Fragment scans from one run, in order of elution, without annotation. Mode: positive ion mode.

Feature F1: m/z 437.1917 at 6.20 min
main peaks [> 20 %]	437.1920
other peaks [≤ 20 %]	105.1112; 107.0825; 120.0926; 136.0830; 136.9532; 172.9542; 179.0401; 181.0776; 183.9986; 195.9665; 199.0624; 211.0260; 219.0673; 221.1080; 237.1144; 248.9473; 250.9642; 253.2336; 255.0983; 299.2563; 309.0192; 323.2206; 339.2544; 351.2079; 358.2297; 377.1923; 378.2374; 398.1703

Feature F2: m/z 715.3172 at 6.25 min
main peaks [> 20 %]	715.3196
other peaks [≤ 20 %]	133.0555; 148.0419; 184.0735; 227.1798; 269.1173; 273.1164; 277.1593; 280.2555; 295.1131; 298.2706; 336.2650; 339.2874; 340.2957; 378.2818; 386.1949; 438.1921; 451.1633; 461.0746; 525.2517; 532.2241; 556.6983; 575.5450; 577.3708; 577.5198; 615.1203; 629.9802; 635.7701; 643.2810; 661.1602; 674.1086; 679.3919; 693.7906; 709.3088; 709.6479; 712.4098

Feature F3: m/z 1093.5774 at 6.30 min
main peaks [> 20 %]	283.1281; 295.1108; 414.1662; 415.1678; 513.2321; 910.4898; 910.8179; 964.8367; 965.1789; 1004.1898; 1004.5198; 1004.8605; 1005.1990
other peaks [≤ 20 %]	136.0858; 267.1189; 343.1887; 391.2113; 396.1508; 416.1701; 515.2322; 644.2777; 702.3038; 738.9113; 774.4369; 857.4227; 867.1407; 910.1441; 911.1603; 964.5006; 965.5201; 998.8588; 999.1957; 1002.2872; 1005.5336; 1005.8662; 1078.1556

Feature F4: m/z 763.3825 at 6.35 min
main peaks [> 20 %]	184.0727; 187.1420; 577.5199; 578.5239; 760.5859; 761.5852
other peaks [≤ 20 %]	113.1336; 169.0853; 188.1492; 233.1361; 253.1062; 306.1455; 327.1364; 339.2844; 343.1995; 376.2642; 408.2430; 425.3012; 437.1987; 438.2430; 495.0478; 495.2154; 497.3457; 579.5188; 579.5452; 580.5392; 586.7396; 618.5869; 650.7892; 668.2413; 698.8985; 705.8546; 719.3724; 740.9457; 760.1469; 761.6483

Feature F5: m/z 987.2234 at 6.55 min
main peaks [> 20 %]	358.1690; 471.2542
other peaks [≤ 20 %]	253.1296; 277.1559; 337.2793; 338.2795; 339.2899; 359.1689; 360.1801; 366.1453; 478.2718; 479.2462; 480.5196; 508.3539; 516.2372; 520.3323; 528.2997; 555.2737; 570.2758; 605.5512; 606.5617; 607.8156; 620.6060; 658.2238; 666.6242; 704.5688; 727.8344; 825.2394; 828.9339; 829.4431; 895.6545; 929.4653; 946.5292; 968.0512; 984.0472; 984.4907

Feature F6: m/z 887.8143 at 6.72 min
main peaks [> 20 %]	627.5311; 628.5405; 629.5516; 630.5475
other peaks [≤ 20 %]	136.0741; 184.0695; 247.1148; 257.1191; 268.1689; 283.0145; 300.2922; 332.1719; 339.2885; 341.3046; 362.2845; 363.2836; 403.1924; 415.2282; 437.1899; 438.1932; 471.2228; 544.2292; 548.5378; 605.5397; 606.5551; 609.5673; 625.5169; 626.5276; 631.5709; 781.9056; 782.0581; 857.8548; 872.6694; 873.6467; 885.5370; 887.8184

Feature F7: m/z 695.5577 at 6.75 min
main peaks [> 20 %]	312.2893; 695.5516
other peaks [≤ 20 %]	70.0649; 85.0811; 123.1132; 132.1134; 145.0500; 147.0776; 184.0734; 184.1684; 185.1706; 233.0902; 251.1003; 255.2359; 256.2401; 302.1950; 313.2870; 314.2892; 324.2169; 369.1781; 375.2758; 391.1623; 394.3705; 396.1653; 437.1881; 444.2306; 460.2921; 467.2206; 485.2914; 534.1689; 575.5229; 580.3239; 595.4611; 595.8203; 596.4669; 633.3951

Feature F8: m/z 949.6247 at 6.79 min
main peaks [> 20 %]	496.3370; 497.3420
other peaks [≤ 20 %]	104.1063; 184.0713; 459.2465; 478.3249; 498.3447; 499.3507; 515.8079; 518.3177; 519.3239; 520.3215

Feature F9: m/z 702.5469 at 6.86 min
main peaks [> 20 %]	184.0733; 339.2856
other peaks [≤ 20 %]	86.0966; 95.0855; 97.1050; 111.1152; 124.9999; 127.0420; 135.1154; 137.1281; 169.1332; 185.0759; 212.9350; 247.2481; 265.2515; 266.2859; 279.2673; 284.2959; 302.3051; 308.2996; 311.2650; 313.2707; 324.3175; 327.0836; 337.2714; 338.2727; 340.2950; 364.2570; 366.1829; 399.1817; 401.2727; 561.5264; 563.5388; 606.5588; 695.8268; 702.5447

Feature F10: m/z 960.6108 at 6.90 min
main peaks [> 20 %]	339.2882; 480.3068; 481.3094
other peaks [≤ 20 %]	216.0606; 308.2933; 340.2935; 419.2536; 462.2972; 463.2984; 482.3135; 482.3593; 483.3628

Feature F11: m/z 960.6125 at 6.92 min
main peaks [> 20 %]	339.2882; 480.3068; 481.3121; 482.3586; 483.3640; 522.3550
other peaks [≤ 20 %]	104.1076; 184.0740; 216.0583; 308.2952; 340.2922; 419.2542; 438.2937; 462.2966; 463.2999; 484.3682; 504.3444; 523.3543; 524.3606; 544.3507

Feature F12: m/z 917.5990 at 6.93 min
main peaks [> 20 %]	339.2885; 438.2976; 462.2962; 480.3066; 481.3102; 482.3582
other peaks [≤ 20 %]	104.1065; 155.0073; 184.0678; 198.0493; 216.0627; 266.2829; 284.2938; 297.2828; 308.2929; 340.2908; 341.2962; 389.3051; 395.2617; 419.2554; 420.2675; 420.2881; 421.2805; 439.2995; 440.3069; 460.2769; 463.2998; 464.3031; 482.2585; 483.3623; 484.3651; 504.3374; 522.3510; 544.3409

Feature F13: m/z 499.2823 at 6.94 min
main peaks [> 20 %]	104.1051; 184.0747; 339.2897; 459.2437; 496.3406
other peaks [≤ 20 %]	95.0908; 105.1084; 121.0570; 123.0410; 124.9983; 145.9930; 179.1110; 180.0708; 192.9563; 209.1136; 210.9679; 228.9752; 258.1153; 266.2839; 290.1578; 312.2824; 313.2695; 340.2985; 346.9582; 353.7190; 358.6664; 379.2808; 433.2004; 441.2337; 451.2128; 460.2458; 475.2129; 476.1955; 478.2806; 478.7722; 484.2714

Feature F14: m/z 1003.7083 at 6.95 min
main peaks [> 20 %]	482.3596; 522.3539; 523.3552; 1003.7063
other peaks [≤ 20 %]	104.1069; 184.0736; 480.3441; 481.3414; 483.3652; 484.3653; 504.3464; 524.3574; 525.3739; 544.3324; 545.3386; 585.4613; 625.4545; 1001.6944

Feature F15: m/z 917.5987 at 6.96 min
main peaks [> 20 %]	104.1065; 339.2887; 438.2973; 480.3117; 480.3371; 482.3592; 483.3624
other peaks [≤ 20 %]	184.0746; 258.2830; 265.2416; 266.2832; 308.2922; 340.2906; 395.2583; 419.2532; 420.2840; 439.2960; 462.2949; 463.2979; 481.3134; 481.3474; 482.2729; 482.3008; 482.4384; 484.3607; 485.2628; 486.2618; 504.3476; 522.3509; 523.3551; 544.3378; 545.3335; 655.5596; 739.8767; 809.4481; 913.8502

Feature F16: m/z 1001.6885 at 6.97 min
main peaks [> 20 %]	480.3427; 481.3459; 522.3525; 523.3570; 1001.6925
other peaks [≤ 20 %]	104.1060; 104.1334; 184.0702; 185.0754; 240.0996; 292.1059; 366.1395; 482.3589; 482.5731; 483.3664; 485.2687; 494.3535; 502.3193; 504.3439; 522.4728; 524.3602; 525.3607; 536.3667; 544.3336; 545.3353; 546.3472; 583.4421; 625.4457; 686.3453

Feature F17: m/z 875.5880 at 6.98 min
main peaks [> 20 %]	184.0709; 438.2955; 544.3345
other peaks [≤ 20 %]	104.1040; 155.0135; 198.0570; 201.0651; 266.2797; 284.2918; 332.1899; 356.1515; 366.1339; 395.2590; 399.3099; 399.3349; 407.1732; 420.2835; 421.2925; 439.3045; 440.2949; 443.2462; 460.2756; 480.3346; 482.3658; 485.2554; 486.2554; 502.3189; 503.3282; 504.3293; 522.3480; 545.3361; 574.3591; 637.8749; 694.4214; 773.7555; 784.4412

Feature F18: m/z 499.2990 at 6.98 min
main peaks [> 20 %]	104.1127; 184.0723; 443.2508; 459.2455; 496.3390
other peaks [≤ 20 %]	115.0770; 120.9617; 135.0718; 137.0583; 192.9559; 197.0807; 197.1097; 230.1049; 261.0703; 264.2612; 266.2900; 275.1860; 290.1670; 291.1663; 295.1832; 327.2915; 331.2227; 335.0041; 357.6635; 372.3685; 373.7048; 379.2878; 395.3114; 439.2092; 441.2311; 475.2015; 476.2402; 477.2158; 478.2769; 482.3958; 497.3367

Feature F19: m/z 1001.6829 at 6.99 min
main peaks [> 20 %]	366.1340; 480.3394; 522.3547; 523.3573
other peaks [≤ 20 %]	86.0990; 104.1050; 137.0533; 144.0637; 184.0740; 204.0842; 205.0921; 246.1479; 338.1172; 387.2981; 462.2997; 466.3129; 481.2399; 481.3425; 482.3533; 502.3381; 504.3392; 524.3488; 535.3074; 544.3341; 545.3411; 594.2772; 602.3242; 629.3173; 630.6226; 657.2098; 803.4028; 812.1089; 843.6246; 976.9039; 987.0657; 996.3206

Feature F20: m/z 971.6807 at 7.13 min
main peaks [> 20 %]	506.3566; 507.3613; 508.3745; 510.3605
other peaks [≤ 20 %]	190.1161; 291.1013; 297.1224; 337.2782; 339.2981; 342.3150; 436.1012; 446.2845; 464.3058; 465.3125; 496.3898; 506.4684; 508.2746; 509.3795; 530.3590; 532.3551; 548.3611; 570.3456; 577.9713; 612.6072; 630.6209; 631.6105; 633.6349; 639.3430; 678.3491; 742.5796; 776.4094; 780.3547; 813.9737; 894.5483; 942.5423; 956.7339

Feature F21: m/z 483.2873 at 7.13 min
main peaks [> 20 %]	443.2492
other peaks [≤ 20 %]	86.0961; 104.1047; 105.1149; 113.0597; 135.1157; 145.9929; 176.9912; 181.0225; 184.0758; 195.0035; 195.1017; 195.1350; 215.1156; 221.1508; 227.1801; 230.9292; 235.1248; 295.2334; 299.2957; 307.1190; 313.3033; 314.2778; 339.2881; 340.2863; 341.2980; 363.2926; 369.1425; 421.7823; 425.2424; 451.2289; 459.2174; 460.2089; 464.3403; 479.2784; 480.3243

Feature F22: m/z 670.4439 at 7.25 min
main peaks [> 20 %]	138.0544; 168.0672; 186.0741; 204.0880; 264.2668; 366.1375; 612.6126; 630.6270; 631.6141; 632.6312
other peaks [≤ 20 %]	99.0411; 139.0547; 184.0702; 195.0976; 199.1353; 205.0894; 228.0938; 228.1361; 258.1474; 262.2526; 266.2734; 282.2841; 284.2866; 297.1637; 309.1558; 313.9741; 326.1422; 327.1745; 365.1267; 383.2143; 542.9370; 553.2129; 613.6177; 614.6132; 615.6335; 629.7822

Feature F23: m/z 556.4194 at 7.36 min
main peaks [> 20 %]	255.2319; 312.2887
other peaks [≤ 20 %]	79.0532; 81.0862; 99.0783; 102.0929; 120.0813; 123.1175; 128.1040; 135.1160; 145.0475; 150.1406; 184.0709; 184.1096; 194.1157; 195.0891; 205.1263; 211.1383; 212.0983; 225.0733; 256.2373; 264.2743; 272.2610; 285.0066; 293.1312; 308.7590; 313.2906; 314.2943; 338.3016; 339.2859; 341.3073; 342.2953; 355.1571; 393.2126; 532.3868; 556.4210

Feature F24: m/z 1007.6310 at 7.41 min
main peaks [> 20 %]	341.3027; 464.3123; 482.3223; 483.3292
other peaks [≤ 20 %]	86.0953; 184.0698; 197.0720; 247.1060; 339.2890; 342.3095; 343.3196; 418.1530; 421.2704; 429.2802; 433.2659; 465.3116; 482.4821; 482.7067; 484.3367; 508.3087; 513.1267; 517.2094; 522.3852; 524.3689; 526.2926; 527.2809; 597.9011; 617.2949; 624.4890; 630.8273; 682.3658; 752.5693; 809.5834; 847.1416; 848.9431; 898.2009

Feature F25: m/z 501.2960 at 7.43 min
main peaks [> 20 %]	461.2628
other peaks [≤ 20 %]	91.0531; 121.1005; 125.0967; 127.1108; 135.1141; 137.0961; 138.1031; 145.9935; 159.1165; 176.9992; 179.1073; 181.0835; 194.9948; 215.9930; 231.1752; 281.0966; 312.2870; 316.3205; 341.3027; 361.2835; 363.2879; 391.2883; 408.3425; 443.2515; 444.2432; 459.2065; 461.3754; 462.2660; 473.1998; 477.2264; 478.2215; 485.3454; 495.2355; 499.1939; 499.2528

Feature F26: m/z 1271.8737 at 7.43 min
main peaks [> 20 %]	482.3232; 483.3271
other peaks [≤ 20 %]	184.0745; 216.0609; 311.3112; 339.2800; 341.3058; 366.1367; 421.2663; 464.3099; 484.3246; 524.3758; 525.3671; 547.3465; 603.5364; 604.5536; 605.5477; 606.5511; 607.5477; 743.5713; 746.5963; 747.6110; 786.6092; 787.6086; 788.4338; 788.6102; 789.6260; 790.5630; 791.5582; 794.6028; 836.6717; 850.6625; 1251.9866; 1269.8308; 1269.9788; 1271.8702

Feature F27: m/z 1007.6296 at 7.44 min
main peaks [> 20 %]	524.3696; 525.3730
other peaks [≤ 20 %]	104.1084; 184.0717; 341.3067; 342.3055; 421.2778; 464.3099; 465.3153; 482.3241; 483.3285; 504.3074; 506.3617; 526.2906; 526.3725; 527.2984; 527.3851; 546.3420; 546.3754; 547.3707

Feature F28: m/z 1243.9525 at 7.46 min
main peaks [> 20 %]	184.0723; 524.3686; 525.3638; 546.3508; 720.5955; 1243.9608
other peaks [≤ 20 %]	104.0572; 104.1049; 173.0905; 292.1087; 366.1465; 464.3185; 482.3259; 483.3209; 526.3602; 547.3904; 579.5219; 592.5948; 593.3047; 657.2366; 721.5771; 722.5800; 747.6064; 760.5819; 760.6359; 766.5383; 768.5833; 769.5945; 782.5765; 786.5999; 792.6205; 833.6710; 836.6385; 878.7319; 966.5171; 1241.9365

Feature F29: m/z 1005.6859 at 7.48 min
main peaks [> 20 %]	524.3716; 525.3782
other peaks [≤ 20 %]	104.1121; 184.0728; 185.0752; 204.0858; 244.0865; 254.1080; 280.1520; 339.2871; 364.2928; 366.1416; 367.1574; 371.2584; 404.0263; 469.2676; 470.2983; 482.3218; 484.7977; 506.3662; 517.1996; 526.3774; 527.1951; 528.1962; 546.3492; 548.3710; 616.2995; 660.6856; 663.4504; 681.6422; 717.4128; 742.5720; 744.4710; 768.5781; 786.0363; 855.4817

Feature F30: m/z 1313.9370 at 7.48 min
main peaks [> 20 %]	524.3707; 525.3703
other peaks [≤ 20 %]	184.0687; 366.1357; 367.1379; 368.1341; 523.3859; 526.3151; 526.3767; 546.3640; 547.3418; 548.3627; 550.3692; 605.5457; 606.5446; 618.5967; 773.5234; 773.6135; 786.5942; 787.6063; 788.6118; 790.5605; 791.5762; 793.0012; 814.7113; 834.1646; 835.6836; 889.6633; 1002.6445; 1102.5706; 1239.7136; 1273.4429; 1291.8170; 1309.9637; 1310.9603; 1311.9799

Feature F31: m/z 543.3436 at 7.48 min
main peaks [> 20 %]	104.1069; 487.2773
other peaks [≤ 20 %]	105.1065; 169.0887; 184.0721; 198.9650; 209.1065; 219.1717; 221.1105; 233.0856; 240.2254; 247.2142; 253.1271; 253.1829; 264.2689; 280.2960; 284.0612; 291.2447; 297.1641; 341.2913; 341.3279; 349.2132; 353.3224; 380.0083; 397.2299; 404.3711; 443.2562; 455.2090; 467.3232; 477.2332; 488.2774; 501.2916; 506.3626; 507.2877; 528.1720; 543.3401

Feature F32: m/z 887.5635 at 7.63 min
main peaks [> 20 %]	184.0728; 283.0170; 341.3039; 510.3937; 625.5180; 626.5211; 627.5340; 628.5353; 629.5473; 630.5448; 631.5606
other peaks [≤ 20 %]	109.1026; 163.1115; 163.1444; 173.1301; 194.1497; 206.1986; 254.1105; 264.2668; 267.2649; 270.1420; 289.2506; 294.3292; 335.0656; 339.2863; 342.3084; 362.2781; 464.3622; 466.3363; 467.3251; 649.8719; 653.9767; 678.7031; 705.3476; 856.9473; 885.7353

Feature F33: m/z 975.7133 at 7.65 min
main peaks [> 20 %]	510.3887; 511.3930
other peaks [≤ 20 %]	104.1051; 184.0728; 263.0980; 264.2657; 466.3234; 467.3257; 508.3750; 509.3819; 510.2905; 512.4037; 630.6182; 651.6483; 741.4667; 784.0497; 954.7133; 972.5798

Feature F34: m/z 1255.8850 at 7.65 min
main peaks [> 20 %]	466.3275; 467.3284; 605.5500; 790.5520
other peaks [≤ 20 %]	184.0711; 352.2798; 355.3162; 423.2971; 466.2748; 468.3294; 508.3783; 510.3937; 511.3904; 532.3734; 603.5365; 603.6687; 606.5549; 607.5579; 746.6034; 747.6095; 748.6324; 772.6300; 786.5998; 787.6010; 787.6808; 788.5472; 788.6238; 789.5486; 789.6229; 790.6918; 791.5515; 792.5683; 794.5950; 1044.7843; 1253.9917; 1255.9015

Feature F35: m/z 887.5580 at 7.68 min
main peaks [> 20 %]	184.0750; 283.0169; 627.5306; 628.5338; 629.5470; 630.5496
other peaks [≤ 20 %]	97.0996; 104.1049; 107.0857; 119.0875; 155.0157; 177.1662; 201.1637; 203.1774; 229.1404; 241.2101; 267.2120; 267.2728; 339.2915; 341.3012; 342.3002; 343.2600; 345.2864; 361.2771; 466.3315; 498.3332; 508.3789; 538.3168; 554.1989; 605.5507; 606.5677; 607.5637; 625.5136; 626.5191; 631.5516; 885.5657

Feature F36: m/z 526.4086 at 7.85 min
main peaks [> 20 %]	255.2314; 312.2882
other peaks [≤ 20 %]	84.0758; 87.0456; 98.9872; 102.0907; 104.1069; 115.0375; 116.0405; 123.1172; 124.1171; 129.1189; 151.1457; 155.0090; 169.0481; 171.1004; 173.0171; 181.0802; 184.0703; 256.2368; 271.1513; 272.2600; 273.1443; 311.2888; 313.1715; 313.2908; 314.2950; 338.3099; 339.3073; 341.2958; 371.2188; 526.4034

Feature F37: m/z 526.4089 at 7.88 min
main peaks [> 20 %]	255.2305; 312.2881; 313.2898
other peaks [≤ 20 %]	102.0910; 115.0369; 123.1178; 124.1202; 184.0714; 203.1113; 256.2343; 272.2569; 273.2659; 298.2033; 314.2930; 338.3050; 339.3029; 341.3013; 524.4049; 526.4058

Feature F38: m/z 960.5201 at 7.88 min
main peaks [> 20 %]	237.1250; 960.5148
other peaks [≤ 20 %]	120.0801; 238.1293; 254.1240; 274.0929; 295.1405; 295.3065; 319.1357; 555.2348; 585.2960; 663.4611; 683.3159; 685.4314; 685.8531; 693.3204; 694.3483; 704.2822; 765.3423; 782.3951; 783.3891; 785.4032; 793.4341; 842.9457; 845.4445; 881.8207; 882.5131; 889.9874; 890.0485; 890.5208; 899.4893; 926.1821; 930.4911; 931.1595; 956.0334; 957.5271

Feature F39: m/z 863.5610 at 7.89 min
main peaks [> 20 %]	184.0708; 601.5162; 602.5264; 603.5362; 604.5369; 605.5505
other peaks [≤ 20 %]	99.0687; 120.0763; 121.0989; 136.1216; 150.1402; 183.2103; 195.1418; 237.1333; 265.2503; 265.2728; 267.2625; 335.0637; 341.3003; 350.7185; 442.1677; 474.3620; 493.3448; 502.4912; 520.5092; 521.4980; 603.5930; 605.4128; 606.5585; 707.7142; 730.1776; 770.0829; 802.3338; 830.8403; 844.5729; 859.7262

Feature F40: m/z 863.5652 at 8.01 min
main peaks [> 20 %]	184.0736; 520.5064; 601.5228; 603.5308; 604.5332; 605.5477; 606.5478
other peaks [≤ 20 %]	104.0567; 109.1027; 129.0942; 133.1043; 135.1077; 173.0156; 173.1188; 185.0807; 245.2220; 263.0643; 263.2371; 264.2693; 266.2521; 267.2651; 282.2801; 319.2479; 339.2773; 340.2976; 361.2712; 389.3034; 602.5165; 603.7148; 604.5980; 720.6555; 746.6076; 796.5768; 844.5336; 860.7361; 861.4236

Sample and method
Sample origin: Homo sapiens
Mass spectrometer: maXis
Study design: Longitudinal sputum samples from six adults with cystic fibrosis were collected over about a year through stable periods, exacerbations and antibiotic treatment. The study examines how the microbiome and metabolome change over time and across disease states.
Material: sputum
Extract: ethyl acetate and methanol
Method: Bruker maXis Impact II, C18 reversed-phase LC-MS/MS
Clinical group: cystic fibrosis
Data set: Longitudinal CF Sputum Samples
